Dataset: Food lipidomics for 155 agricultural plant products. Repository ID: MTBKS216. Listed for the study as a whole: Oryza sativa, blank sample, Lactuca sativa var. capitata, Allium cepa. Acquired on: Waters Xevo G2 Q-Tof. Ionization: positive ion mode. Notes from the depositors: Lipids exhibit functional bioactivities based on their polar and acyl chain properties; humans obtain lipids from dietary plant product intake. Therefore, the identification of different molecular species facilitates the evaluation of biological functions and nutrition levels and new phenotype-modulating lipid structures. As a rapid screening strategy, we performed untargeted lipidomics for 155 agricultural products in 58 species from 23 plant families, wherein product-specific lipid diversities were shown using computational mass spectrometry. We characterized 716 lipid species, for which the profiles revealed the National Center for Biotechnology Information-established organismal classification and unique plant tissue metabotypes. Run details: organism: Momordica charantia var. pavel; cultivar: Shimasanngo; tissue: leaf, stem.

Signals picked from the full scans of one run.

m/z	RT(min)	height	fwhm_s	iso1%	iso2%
170.154	7.53	3.7e2	8	-	-
941.793	7.55	1.1e3	5	-	-
746.685	7.55	7.9e2	6	-	-
645.343	7.55	6.1e2	7	-	-
534.420	7.55	5.9e2	10	-	-
1050.859	7.55	4.9e2	5	-	-
1049.880	7.55	4.6e2	9	-	-
795.498	7.55	4.6e2	4	-	-
759.574	7.55	4.4e2	20	-	-
338.340	7.55	4.0e2	34	-	-
409.379	7.56	9.5e2	12	-	-
745.589	7.56	8.5e2	6	51	-
816.709	7.56	8.0e2	4	45	-
691.506	7.56	6.7e2	24	-	-
716.524	7.56	4.7e2	20	-	-
786.595	7.56	3.7e2	11	-	-
922.754	7.59	6.0e2	9	-	-
128.107	7.59	6.0e2	8	-	-
891.562	7.59	5.6e2	6	-	-
573.486	7.59	5.6e2	29	-	-
995.832	7.59	5.3e2	9	-	-
279.156	7.59	5.3e2	8	-	-
693.436	7.59	3.9e2	28	-	-
885.765	7.59	3.9e2	7	-	-
713.485	7.59	3.6e2	11	-	-
745.662	7.59	3.5e2	6	-	-
782.634	7.60	1.2e3	6	-	-
766.684	7.60	1.2e3	6	-	-
392.294	7.60	3.9e2	8	-	-
427.373	7.60	3.4e2	11	-	-
714.505	7.60	1.2e3	37	-	-
754.681	7.60	8.0e2	14	-	-
139.125	7.60	5.6e2	13	-	-
671.465	7.60	4.9e2	17	-	-
579.425	7.60	4.1e2	10	-	-
690.503	7.61	1.6e3	33	-	-
712.488	7.61	1.2e3	35	-	-
177.164	7.61	1.2e3	14	-	-
1182.780	7.63	1.6e3	6	-	-
764.631	7.63	1.4e3	11	64	-
188.958	7.63	1.3e3	18	-	-
994.848	7.63	7.6e2	9	-	-
413.322	7.63	6.9e2	12	-	-
755.697	7.63	4.5e2	9	-	-
784.590	7.63	4.4e2	9	-	-
203.180	7.65	1.6e3	12	-	-
1182.798	7.65	1.4e3	6	-	-
444.375	7.65	1.2e3	15	-	-
149.932	7.65	1.1e3	21	-	-
190.960	7.65	1.1e3	21	-	-
445.378	7.65	1.0e3	12	-	-
758.567	7.65	1.0e3	17	-	-
391.335	7.65	8.0e2	16	-	-
747.597	7.65	5.9e2	12	-	-
183.151	7.65	5.2e2	31	-	-
671.450	7.65	3.6e2	15	-	-
726.693	7.67	1.7e3	7	-	-
147.933	7.67	1.3e3	23	-	-
906.757	7.67	7.6e2	12	-	-
269.222	7.67	6.1e2	12	-	-
443.366	7.67	5.6e2	11	-	-
780.561	7.67	4.5e2	11	-	-
643.448	7.67	3.3e2	9	-	-
998.835	7.69	1.5e3	7	-	-
870.619	7.69	9.2e2	10	-	-
1000.843	7.69	7.0e2	9	-	-
715.515	7.69	5.2e2	12	-	-
1543.192	7.69	5.1e2	10	69	-
155.118	7.69	4.9e2	14	-	-
907.521	7.69	4.5e2	20	-	-
713.500	7.69	4.1e2	30	-	-
973.811	7.69	3.7e2	14	-	-
894.538	7.73	1.1e3	12	51	-
952.799	7.73	8.0e2	10	-	-
915.684	7.76	1.3e3	9	-	-
966.804	7.76	9.5e2	9	-	-
125.108	7.79	7.5e2	26	-	-
859.767	7.79	3.9e2	12	-	-
996.837	7.82	4.8e2	13	85	-
961.811	7.82	3.8e2	13	-	-
780.699	7.84	1.1e3	16	-	-
716.531	7.84	6.4e2	9	-	-
1053.869	7.84	3.9e2	13	-	-
391.287	7.87	1.5e3	29	26	-
885.758	7.87	1.0e3	5	-	-
773.610	7.87	8.5e2	7	-	-
710.486	7.87	8.4e2	8	-	-
716.506	7.87	7.0e2	19	33	-
327.233	7.87	6.8e2	9	-	-
778.540	7.87	5.5e2	36	-	-
191.106	7.87	4.4e2	9	-	-
708.655	7.87	4.3e2	14	-	-
395.362	7.87	3.9e2	9	-	-
715.503	7.87	3.6e2	19	-	-
1038.888	7.90	9.7e2	15	-	-
806.717	7.90	6.4e2	12	-	-
581.426	7.90	4.6e2	9	-	-
745.591	7.90	4.5e2	15	-	-
1022.877	7.90	3.4e2	13	-	-
573.493	7.90	3.3e2	15	-	-
